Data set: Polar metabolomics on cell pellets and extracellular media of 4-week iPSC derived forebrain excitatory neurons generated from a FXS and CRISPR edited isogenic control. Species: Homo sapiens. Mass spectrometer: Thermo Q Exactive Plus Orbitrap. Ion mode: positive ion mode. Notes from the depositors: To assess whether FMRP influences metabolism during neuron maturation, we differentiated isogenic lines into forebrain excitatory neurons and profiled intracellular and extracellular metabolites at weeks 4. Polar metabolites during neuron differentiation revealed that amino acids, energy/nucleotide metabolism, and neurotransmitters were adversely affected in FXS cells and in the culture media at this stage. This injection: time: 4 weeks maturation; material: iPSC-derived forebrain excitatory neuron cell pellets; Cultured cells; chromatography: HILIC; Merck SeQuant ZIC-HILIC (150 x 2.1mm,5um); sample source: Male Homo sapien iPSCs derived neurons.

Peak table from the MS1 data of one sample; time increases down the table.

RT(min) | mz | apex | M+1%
4.96 | 482.196 | 1.8e5 | -
4.96 | 172.097 | 1.7e5 | -
4.96 | 168.138 | 1.6e5 | -
4.96 | 170.118 | 1.1e5 | -
4.96 | 112.112 | 1.1e5 | -
4.98 | 220.069 | 9.4e5 | 12
4.98 | 114.055 | 4.0e5 | -
4.98 | 472.176 | 2.4e5 | -
4.98 | 182.104 | 1.6e5 | -
4.98 | 157.097 | 1.5e5 | -
4.98 | 187.108 | 1.2e5 | -
4.98 | 144.138 | 1.2e5 | -
4.98 | 82.052 | 7.4e4 | -
5.01 | 187.127 | 4.7e5 | -
5.01 | 521.169 | 3.3e5 | -
5.01 | 278.065 | 2.7e5 | -
5.01 | 197.997 | 2.5e5 | -
5.01 | 428.275 | 2.2e5 | -
5.01 | 236.043 | 1.9e5 | -
5.01 | 98.060 | 1.6e5 | -
5.01 | 91.030 | 1.6e5 | -
5.01 | 193.133 | 1.6e5 | -
5.01 | 220.133 | 1.4e5 | -
5.01 | 122.097 | 1.2e5 | -
5.03 | 466.197 | 4.4e5 | -
5.03 | 781.249 | 1.6e5 | -
5.03 | 145.134 | 1.4e5 | -
5.03 | 156.139 | 1.0e5 | -
5.03 | 199.080 | 8.5e4 | -
5.06 | 710.274 | 2.3e5 | -
5.06 | 169.080 | 1.7e5 | -
5.06 | 354.169 | 1.5e5 | -
5.06 | 158.081 | 1.4e5 | -
5.06 | 110.060 | 1.2e5 | -
5.06 | 708.510 | 1.2e5 | -
5.06 | 118.123 | 1.1e5 | -
5.08 | 759.267 | 3.8e5 | -
5.08 | 416.373 | 2.7e5 | -
5.08 | 568.158 | 2.1e5 | -
5.08 | 105.111 | 1.9e5 | -
5.08 | 185.092 | 1.2e5 | -
5.08 | 169.097 | 8.7e4 | -
5.08 | 153.089 | 8.6e4 | -
5.10 | 90.092 | 8.9e5 | -
5.10 | 74.061 | 5.5e5 | -
5.10 | 70.066 | 3.4e5 | -
5.10 | 129.102 | 3.0e5 | -
5.10 | 139.018 | 2.4e5 | -
5.10 | 720.294 | 1.7e5 | -
5.10 | 128.082 | 1.5e5 | -
5.10 | 102.055 | 1.3e5 | -
5.10 | 139.087 | 1.3e5 | -
5.10 | 96.064 | 1.1e5 | -
5.13 | 262.165 | 7.7e5 | -
5.13 | 209.092 | 2.9e5 | -
5.13 | 251.185 | 2.5e5 | -
5.13 | 125.082 | 2.0e5 | -
5.13 | 84.064 | 1.9e5 | -
5.13 | 114.111 | 1.9e5 | -
5.13 | 116.144 | 1.8e5 | -
5.13 | 516.163 | 1.7e5 | -
5.13 | 130.123 | 1.4e5 | -
5.13 | 212.091 | 1.2e5 | -
5.15 | 198.057 | 5.5e5 | -
5.15 | 198.112 | 4.9e5 | -
5.15 | 138.066 | 4.0e5 | -
5.15 | 199.080 | 2.4e5 | -
5.15 | 144.066 | 2.4e5 | -
5.15 | 409.211 | 1.5e5 | -
5.18 | 450.194 | 9.2e5 | -
5.18 | 117.139 | 6.9e5 | -
5.18 | 286.159 | 3.2e5 | -
5.18 | 342.169 | 2.8e5 | -
5.18 | 154.098 | 2.6e5 | -
5.18 | 82.052 | 2.1e5 | -
5.18 | 977.384 | 2.1e5 | -
5.18 | 137.082 | 1.9e5 | -
5.18 | 368.425 | 1.5e5 | -
5.20 | 198.067 | 1.1e6 | -
5.20 | 139.123 | 7.1e5 | -
5.20 | 134.071 | 4.0e5 | -
5.20 | 99.091 | 3.1e5 | -
5.20 | 157.134 | 2.3e5 | -
5.20 | 125.108 | 2.3e5 | -
5.20 | 110.076 | 2.0e5 | -
5.20 | 200.183 | 1.8e5 | -
5.20 | 377.217 | 1.8e5 | -
5.20 | 184.181 | 1.5e5 | -
5.22 | 181.080 | 5.4e5 | -
5.22 | 198.176 | 4.6e5 | -
5.22 | 538.118 | 1.7e5 | -
5.25 | 200.175 | 6.9e5 | -
5.25 | 204.113 | 3.9e5 | -
5.25 | 109.102 | 1.5e5 | -
5.27 | 239.078 | 7.3e5 | -
5.27 | 112.087 | 5.2e5 | -
5.27 | 120.102 | 4.0e5 | -
5.27 | 136.087 | 3.2e5 | -
5.27 | 312.195 | 2.4e5 | -
5.29 | 460.215 | 7.0e5 | -
5.29 | 206.127 | 5.9e5 | -
5.29 | 239.145 | 5.0e5 | -
5.29 | 239.223 | 4.4e5 | -
5.29 | 82.052 | 3.6e5 | -
5.32 | 238.988 | 6.1e5 | -
5.32 | 144.102 | 4.4e5 | -
5.32 | 111.069 | 4.1e5 | -
5.32 | 204.133 | 3.7e5 | -
5.32 | 164.067 | 2.6e5 | -
5.34 | 169.080 | 2.4e5 | -
5.34 | 139.050 | 2.0e5 | -
5.36 | 76.076 | 6.4e5 | -
5.36 | 976.385 | 4.2e5 | -
5.39 | 198.102 | 9.3e5 | -
5.39 | 285.167 | 7.2e5 | -
5.39 | 153.085 | 5.0e5 | -
5.39 | 99.091 | 4.8e5 | -
5.39 | 219.097 | 4.5e5 | -
5.39 | 82.053 | 2.9e5 | -
5.39 | 87.092 | 2.7e5 | -
5.39 | 145.050 | 2.0e5 | -
5.39 | 190.108 | 1.9e5 | -
5.41 | 157.080 | 7.6e5 | -
5.41 | 239.228 | 5.1e5 | -
5.44 | 353.210 | 6.8e5 | -
5.46 | 86.093 | 8.6e5 | -
5.46 | 372.196 | 8.2e5 | -
5.46 | 85.029 | 7.5e5 | -
5.46 | 99.091 | 5.1e5 | -
5.46 | 438.193 | 4.1e5 | -
5.46 | 442.222 | 3.0e5 | -
5.46 | 200.087 | 2.8e5 | -
5.46 | 88.022 | 2.5e5 | -
5.46 | 174.128 | 2.4e5 | -
5.46 | 149.071 | 2.1e5 | -
5.46 | 119.300 | 2.0e5 | -
5.48 | 953.401 | 8.1e5 | 44
5.48 | 205.121 | 2.4e5 | -
5.51 | 198.107 | 6.8e5 | -
5.51 | 717.301 | 5.9e5 | -
5.51 | 86.103 | 5.1e5 | -
5.51 | 132.150 | 3.9e5 | -
5.51 | 179.064 | 3.1e5 | -
5.51 | 242.099 | 3.1e5 | -
5.51 | 86.092 | 3.0e5 | -
5.51 | 132.117 | 2.7e5 | -
5.51 | 115.076 | 2.3e5 | -
5.51 | 207.108 | 2.1e5 | -
5.53 | 80.050 | 8.3e5 | -
5.53 | 242.113 | 6.0e5 | -
5.53 | 152.037 | 5.4e5 | -
5.53 | 533.124 | 3.4e5 | -
5.53 | 84.045 | 3.4e5 | -
5.55 | 221.095 | 4.2e5 | -
5.58 | 131.118 | 1.1e6 | -
5.58 | 716.306 | 9.9e5 | -
5.58 | 99.091 | 7.4e5 | -
5.58 | 87.094 | 6.7e5 | -
5.58 | 79.042 | 4.6e5 | -
5.60 | 239.148 | 5.2e5 | -
5.60 | 607.239 | 2.7e5 | -
5.62 | 239.072 | 5.6e5 | -
5.62 | 86.094 | 5.6e5 | -
5.62 | 134.109 | 5.0e5 | -
5.62 | 132.111 | 4.7e5 | -
5.62 | 151.056 | 1.9e5 | -
5.65 | 975.383 | 8.3e5 | 51
5.65 | 249.153 | 4.2e5 | -
5.65 | 133.134 | 3.1e5 | -
5.65 | 210.197 | 2.1e5 | -
5.67 | 86.100 | 7.7e5 | -
5.67 | 239.129 | 5.4e5 | -
5.67 | 132.112 | 3.5e5 | -
5.67 | 105.045 | 2.1e5 | -
5.67 | 81.018 | 2.0e5 | -
5.69 | 515.161 | 1.0e6 | -
5.69 | 132.108 | 9.1e5 | -
5.69 | 297.159 | 7.5e5 | -
5.69 | 327.206 | 5.9e5 | -
5.69 | 92.037 | 4.9e5 | -
5.69 | 87.027 | 4.3e5 | -
5.69 | 91.030 | 2.4e5 | -
5.69 | 251.185 | 1.7e5 | -
5.69 | 193.134 | 1.3e5 | -
5.69 | 115.054 | 1.0e5 | -
5.72 | 138.049 | 1.1e6 | -
5.72 | 102.055 | 7.2e5 | -
5.72 | 170.060 | 5.8e5 | -
5.72 | 656.211 | 4.5e5 | 48
5.72 | 759.266 | 4.0e5 | -
5.72 | 109.064 | 3.6e5 | -
5.72 | 206.094 | 2.9e5 | -
5.72 | 720.294 | 2.6e5 | -
5.72 | 143.073 | 2.4e5 | -
5.72 | 91.055 | 2.2e5 | -
5.72 | 155.069 | 1.8e5 | -
5.74 | 132.081 | 9.7e5 | -
5.74 | 521.170 | 3.2e5 | -
5.74 | 151.058 | 3.0e5 | -
5.74 | 166.107 | 2.9e5 | -
5.74 | 710.274 | 2.5e5 | -
5.74 | 120.048 | 1.2e5 | -
5.74 | 172.097 | 1.2e5 | -
5.77 | 164.092 | 5.6e5 | -
5.77 | 188.062 | 4.2e5 | -
5.77 | 678.193 | 4.0e5 | -
5.77 | 298.154 | 2.6e5 | -
5.77 | 150.052 | 2.5e5 | -
5.77 | 106.049 | 2.1e5 | -
5.77 | 117.057 | 1.9e5 | -
5.77 | 253.129 | 1.4e5 | -
5.77 | 543.151 | 1.3e5 | -
5.77 | 128.107 | 1.2e5 | -
5.79 | 115.123 | 1.1e6 | 9
5.79 | 100.113 | 1.0e6 | -
5.79 | 276.196 | 8.8e5 | -
5.79 | 302.114 | 7.0e5 | -
5.79 | 189.087 | 5.4e5 | -
5.79 | 472.176 | 4.0e5 | -
5.79 | 190.107 | 3.1e5 | -
5.79 | 174.128 | 2.6e5 | -
5.79 | 482.196 | 2.3e5 | -
5.79 | 188.054 | 1.4e5 | -
5.79 | 109.102 | 1.3e5 | -
5.79 | 214.099 | 1.2e5 | -
5.79 | 137.082 | 1.2e5 | -
5.79 | 198.128 | 8.9e4 | -
5.79 | 172.061 | 8.9e4 | -
5.79 | 284.331 | 8.0e4 | -
5.79 | 168.066 | 6.8e4 | -
5.81 | 283.070 | 5.8e5 | -
5.81 | 128.071 | 5.6e5 | -
5.81 | 227.079 | 3.0e5 | -
5.81 | 426.205 | 2.8e5 | -
5.81 | 284.197 | 2.0e5 | -
5.81 | 299.044 | 1.4e5 | -
5.81 | 155.118 | 1.3e5 | -
5.81 | 193.144 | 1.2e5 | -
5.81 | 137.065 | 8.8e4 | -
5.81 | 72.045 | 6.6e4 | -
5.84 | 112.051 | 8.9e5 | -
5.84 | 249.061 | 5.0e5 | 15
5.84 | 130.050 | 4.5e5 | -
5.84 | 279.159 | 2.1e5 | -
5.84 | 211.069 | 1.4e5 | -
5.84 | 162.113 | 1.3e5 | -
5.84 | 129.066 | 1.2e5 | -
5.84 | 700.174 | 8.0e4 | -
5.84 | 471.206 | 7.8e4 | -
5.84 | 140.047 | 5.9e4 | -
5.86 | 183.092 | 1.9e5 | -
5.86 | 144.066 | 1.8e5 | -
5.86 | 428.275 | 1.7e5 | -
5.86 | 82.066 | 1.5e5 | -
5.86 | 237.196 | 1.3e5 | -
5.86 | 243.053 | 1.3e5 | -
5.86 | 252.144 | 1.3e5 | -
5.86 | 504.174 | 9.1e4 | -
5.86 | 216.123 | 7.2e4 | -
5.86 | 131.156 | 6.8e4 | -
5.86 | 157.076 | 6.1e4 | -
5.89 | 147.113 | 5.5e5 | -
5.89 | 127.087 | 4.0e5 | -
5.89 | 98.072 | 3.5e5 | -
5.89 | 260.072 | 2.6e5 | -
5.89 | 121.040 | 2.5e5 | -
5.89 | 136.087 | 1.5e5 | -
5.89 | 252.049 | 1.1e5 | -
5.89 | 258.109 | 1.0e5 | -
5.89 | 141.102 | 1.0e5 | -
5.89 | 125.038 | 1.0e5 | -
5.89 | 169.097 | 9.8e4 | -
5.89 | 265.035 | 8.8e4 | -
5.89 | 161.096 | 8.7e4 | -
5.89 | 115.042 | 7.2e4 | -
5.89 | 445.165 | 6.5e4 | -
5.89 | 170.081 | 5.9e4 | -
5.89 | 835.216 | 5.3e4 | -
5.91 | 131.118 | 1.0e6 | 9
5.91 | 112.051 | 9.3e5 | -
5.91 | 138.055 | 7.6e5 | -
5.91 | 111.056 | 5.2e5 | -
5.91 | 266.075 | 3.6e5 | -
5.91 | 195.123 | 2.3e5 | -
5.91 | 518.072 | 1.2e5 | -
5.91 | 100.051 | 1.1e5 | -
5.91 | 192.024 | 1.1e5 | -
5.91 | 651.181 | 7.8e4 | -
5.91 | 165.068 | 5.4e4 | -
5.93 | 90.092 | 1.0e6 | -
5.93 | 462.076 | 3.6e5 | 20
5.93 | 113.071 | 2.6e5 | -
5.93 | 102.092 | 2.2e5 | -
5.93 | 496.090 | 1.9e5 | -
5.93 | 223.154 | 1.6e5 | -
5.93 | 227.175 | 1.4e5 | -
5.93 | 169.076 | 1.4e5 | -
5.93 | 214.127 | 7.2e4 | -
5.96 | 440.094 | 9.1e5 | 21
5.96 | 244.093 | 3.4e5 | -
5.96 | 116.144 | 1.6e5 | -
5.96 | 117.103 | 1.5e5 | -
5.96 | 455.185 | 9.2e4 | -
5.96 | 220.133 | 9.1e4 | -
5.96 | 282.049 | 8.5e4 | -
5.96 | 456.068 | 7.6e4 | -
5.98 | 98.097 | 3.2e5 | -
5.98 | 204.087 | 1.2e5 | -
5.98 | 185.092 | 9.8e4 | -
5.98 | 222.098 | 7.9e4 | -
5.98 | 540.053 | 6.9e4 | -
5.98 | 164.082 | 5.3e4 | -
6.01 | 134.118 | 2.6e5 | -
6.01 | 176.092 | 9.6e4 | -
6.01 | 484.058 | 7.8e4 | -
6.01 | 166.065 | 7.2e4 | -
6.01 | 212.165 | 4.7e4 | -
6.01 | 126.128 | 4.6e4 | -
6.03 | 123.041 | 5.9e5 | 16
6.03 | 416.373 | 1.7e5 | -
6.03 | 97.040 | 8.0e4 | -
6.03 | 95.086 | 7.4e4 | -
6.03 | 436.342 | 6.4e4 | -
6.03 | 179.093 | 5.9e4 | -
6.03 | 295.129 | 4.6e4 | -
6.03 | 215.139 | 4.2e4 | -
6.05 | 128.954 | 4.1e5 | -
6.05 | 164.067 | 3.7e5 | -
6.05 | 125.071 | 3.3e5 | -
6.05 | 172.133 | 1.9e5 | -
6.05 | 144.928 | 1.3e5 | -
6.05 | 708.511 | 9.9e4 | -
6.05 | 163.098 | 8.5e4 | -
6.05 | 180.102 | 7.7e4 | -
6.05 | 339.264 | 7.4e4 | -
6.05 | 245.101 | 6.5e4 | -
6.05 | 478.050 | 5.8e4 | -
6.05 | 198.149 | 5.2e4 | -
6.05 | 200.128 | 5.0e4 | -
6.08 | 152.057 | 4.7e5 | -
6.08 | 89.108 | 3.4e5 | -
6.08 | 146.980 | 3.3e5 | -
6.08 | 75.100 | 3.2e5 | -
6.08 | 120.066 | 2.4e5 | -
6.08 | 167.154 | 2.1e5 | -
6.08 | 85.077 | 1.6e5 | -
6.08 | 120.102 | 8.8e4 | -
6.08 | 103.076 | 6.6e4 | -
6.08 | 183.161 | 6.5e4 | -
6.08 | 194.103 | 5.5e4 | -
6.10 | 267.174 | 4.9e5 | -
6.10 | 149.023 | 3.2e5 | -
6.10 | 221.075 | 1.0e5 | -
6.10 | 168.138 | 9.8e4 | -
6.10 | 153.102 | 8.9e4 | -
6.10 | 75.056 | 8.0e4 | -
6.10 | 234.185 | 7.9e4 | -
6.10 | 124.112 | 6.9e4 | -
6.10 | 94.046 | 6.9e4 | -
6.10 | 83.050 | 5.8e4 | -
6.10 | 150.128 | 5.6e4 | -
6.13 | 107.061 | 2.8e5 | -
6.13 | 364.171 | 1.6e5 | -
6.13 | 142.086 | 1.4e5 | -
6.13 | 181.097 | 8.3e4 | -
6.13 | 121.076 | 7.6e4 | -
6.13 | 124.076 | 6.3e4 | -
6.13 | 201.160 | 5.8e4 | -
6.13 | 290.269 | 5.7e4 | -
6.13 | 155.107 | 5.3e4 | -
6.15 | 70.066 | 5.9e5 | -
6.15 | 187.108 | 4.4e5 | -
6.15 | 122.081 | 2.4e5 | -
6.15 | 244.079 | 2.4e5 | -
6.15 | 99.056 | 2.2e5 | -
6.15 | 261.144 | 2.0e5 | -
6.15 | 88.113 | 1.9e5 | -
6.15 | 155.082 | 1.3e5 | -
6.15 | 110.060 | 1.2e5 | -
6.15 | 236.149 | 1.2e5 | -
6.15 | 158.165 | 9.7e4 | -
6.15 | 156.138 | 9.5e4 | -
6.15 | 83.086 | 7.8e4 | -
6.15 | 263.135 | 7.2e4 | -
6.15 | 206.129 | 7.0e4 | -
6.15 | 302.196 | 7.0e4 | -
6.15 | 221.092 | 6.2e4 | -
6.15 | 183.113 | 6.1e4 | -
6.15 | 326.280 | 5.0e4 | -
6.15 | 194.154 | 4.6e4 | -
6.18 | 122.072 | 1.0e6 | -
6.18 | 217.118 | 8.0e5 | 11
6.18 | 319.114 | 3.1e5 | -
6.18 | 115.087 | 3.0e5 | -
6.18 | 320.143 | 2.1e5 | -
6.18 | 257.124 | 2.0e5 | -
6.18 | 109.076 | 2.0e5 | -
6.18 | 206.139 | 1.6e5 | -
6.18 | 140.038 | 1.5e5 | -
6.18 | 190.013 | 1.2e5 | -
